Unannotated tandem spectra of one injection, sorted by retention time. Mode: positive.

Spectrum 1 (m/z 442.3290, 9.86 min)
msms = {
    57.071: 2,
    116.053: 26,
    155.155: 11,
    172.116: 100,
    173.119: 8,
    174.114: 3,
    237.233: 17,
    238.236: 2
}

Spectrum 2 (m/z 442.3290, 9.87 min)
msms = {
    57.070: 2,
    116.053: 21,
    155.155: 11,
    172.116: 100,
    173.120: 9,
    174.112: 2,
    237.233: 16,
    238.236: 3
}

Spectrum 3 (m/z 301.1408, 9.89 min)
msms = {
    90.035: 4,
    91.040: 4,
    97.989: 3,
    108.004: 34,
    109.011: 3,
    122.006: 30,
    123.014: 6,
    130.041: 14,
    132.997: 4,
    135.016: 5,
    138.968: 12,
    165.979: 100,
    166.986: 40,
    167.978: 4,
    168.981: 4,
    183.988: 3,
    224.042: 4,
    267.009: 4
}

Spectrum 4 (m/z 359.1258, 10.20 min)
msms = {
    82.066: 3,
    91.055: 45,
    92.060: 5,
    136.023: 10,
    148.023: 16,
    166.069: 3,
    167.994: 13,
    174.041: 4,
    179.154: 6,
    191.158: 4,
    215.068: 3,
    218.063: 6,
    219.068: 3,
    244.070: 4,
    249.051: 11,
    259.037: 9,
    260.022: 5,
    268.302: 4,
    277.047: 100,
    278.052: 6,
    278.130: 5,
    299.069: 3,
    301.084: 4,
    359.126: 8
}

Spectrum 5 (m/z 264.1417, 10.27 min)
msms = {
    83.087: 11,
    91.057: 6,
    120.045: 42,
    125.031: 43,
    137.048: 38,
    152.071: 64,
    153.071: 6,
    182.063: 100,
    183.068: 5,
    264.143: 25
}

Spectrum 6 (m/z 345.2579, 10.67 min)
msms = {
    57.070: 17,
    95.088: 6,
    100.077: 14,
    156.139: 100,
    157.145: 4
}

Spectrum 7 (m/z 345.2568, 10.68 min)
msms = {
    57.070: 16,
    100.076: 18,
    156.138: 100,
    157.143: 9
}

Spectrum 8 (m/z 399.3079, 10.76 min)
msms = {
    81.072: 3,
    120.082: 21,
    156.137: 3,
    166.086: 14,
    399.308: 100
}

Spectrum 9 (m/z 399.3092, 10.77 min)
msms = {
    120.082: 22,
    166.088: 15,
    399.308: 100
}

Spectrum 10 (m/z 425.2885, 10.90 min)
msms = {
    120.081: 24,
    166.087: 15,
    239.148: 5,
    425.288: 100
}

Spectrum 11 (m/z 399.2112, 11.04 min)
msms = {
    57.071: 10,
    140.147: 3,
    156.138: 4,
    399.212: 100
}

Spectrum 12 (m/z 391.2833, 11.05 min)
msms = {
    89.061: 4,
    133.087: 4,
    195.123: 23,
    391.284: 100
}

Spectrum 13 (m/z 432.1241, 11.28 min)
msms = {
    126.035: 3,
    141.047: 5,
    151.036: 2,
    152.052: 2,
    154.033: 5,
    163.122: 2,
    167.028: 4,
    167.064: 3,
    169.043: 11,
    183.059: 9,
    184.068: 4,
    192.086: 2,
    195.062: 4,
    207.061: 6,
    223.089: 10,
    235.104: 2,
    235.127: 3,
    251.126: 4,
    265.137: 100,
    266.143: 28,
    267.144: 3,
    350.046: 2,
    432.123: 5
}

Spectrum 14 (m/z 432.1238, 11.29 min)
msms = {
    167.999: 5,
    169.044: 10,
    183.059: 22,
    183.989: 4,
    195.061: 5,
    251.120: 7,
    265.137: 100,
    266.069: 4,
    266.143: 19,
    430.316: 4,
    432.126: 10
}

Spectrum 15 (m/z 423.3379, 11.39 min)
msms = {
    81.070: 1,
    98.097: 1,
    116.053: 2,
    126.128: 1,
    172.116: 4,
    236.059: 12,
    237.063: 1,
    423.337: 100
}

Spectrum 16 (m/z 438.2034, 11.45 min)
msms = {
    89.061: 6,
    108.070: 19,
    109.076: 8,
    133.089: 7,
    139.035: 9,
    147.094: 36,
    190.147: 41,
    193.069: 6,
    201.141: 5,
    215.153: 7,
    229.170: 80,
    239.149: 25,
    240.162: 8,
    241.064: 12,
    272.224: 100,
    273.226: 16,
    274.049: 6,
    303.194: 10,
    356.124: 35,
    357.127: 10,
    405.227: 17,
    438.203: 44
}

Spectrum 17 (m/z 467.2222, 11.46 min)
msms = {
    89.042: 3,
    116.054: 7,
    124.022: 2,
    128.143: 3,
    172.116: 21,
    204.088: 100,
    205.090: 6,
    206.085: 5,
    220.079: 2,
    263.135: 12,
    310.311: 2,
    467.222: 7
}

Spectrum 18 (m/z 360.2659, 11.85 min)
msms = {
    83.086: 9,
    114.031: 100,
    196.108: 33,
    197.111: 4,
    278.186: 77,
    279.192: 13,
    360.265: 42
}

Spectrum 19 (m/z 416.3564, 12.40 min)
msms = {
    79.022: 73,
    81.017: 3,
    83.087: 4,
    97.101: 3,
    303.304: 4,
    321.314: 12,
    338.342: 100,
    339.345: 17
}

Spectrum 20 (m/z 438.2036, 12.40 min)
msms = {
    83.087: 4,
    107.061: 22,
    108.069: 16,
    109.078: 5,
    119.059: 9,
    121.075: 3,
    130.063: 3,
    132.075: 4,
    133.086: 3,
    136.025: 2,
    145.077: 8,
    147.092: 23,
    148.096: 3,
    172.116: 6,
    188.133: 4,
    189.139: 72,
    190.146: 35,
    201.139: 11,
    221.110: 3,
    229.170: 7,
    239.151: 9,
    240.159: 3,
    271.217: 90,
    272.225: 100,
    273.225: 13,
    303.191: 4,
    356.126: 4,
    438.206: 27
}

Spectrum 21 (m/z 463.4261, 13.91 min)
msms = {
    88.076: 3,
    102.093: 2,
    256.263: 67,
    257.268: 6,
    338.341: 100,
    339.344: 18
}

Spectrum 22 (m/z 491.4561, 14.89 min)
msms = {
    88.076: 3,
    90.976: 3,
    100.112: 3,
    102.091: 2,
    284.294: 81,
    285.295: 10,
    288.921: 3,
    366.372: 100,
    367.375: 20
}

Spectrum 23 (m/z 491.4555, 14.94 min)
msms = {
    83.086: 3,
    88.076: 4,
    90.977: 2,
    100.113: 4,
    102.094: 3,
    284.294: 100,
    285.298: 11,
    288.919: 2,
    366.373: 88,
    367.377: 15
}

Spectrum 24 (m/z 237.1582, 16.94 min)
msms = {
    90.949: 5,
    92.051: 18,
    100.111: 50,
    110.062: 6,
    120.045: 100,
    164.070: 27
}

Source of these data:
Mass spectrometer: ESI-qQTOF Impact II
Medium: A1
Run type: medium control
Extract: ethyl acetate crude extract
Method: positive mode UPLC-MS/MS
Dataset: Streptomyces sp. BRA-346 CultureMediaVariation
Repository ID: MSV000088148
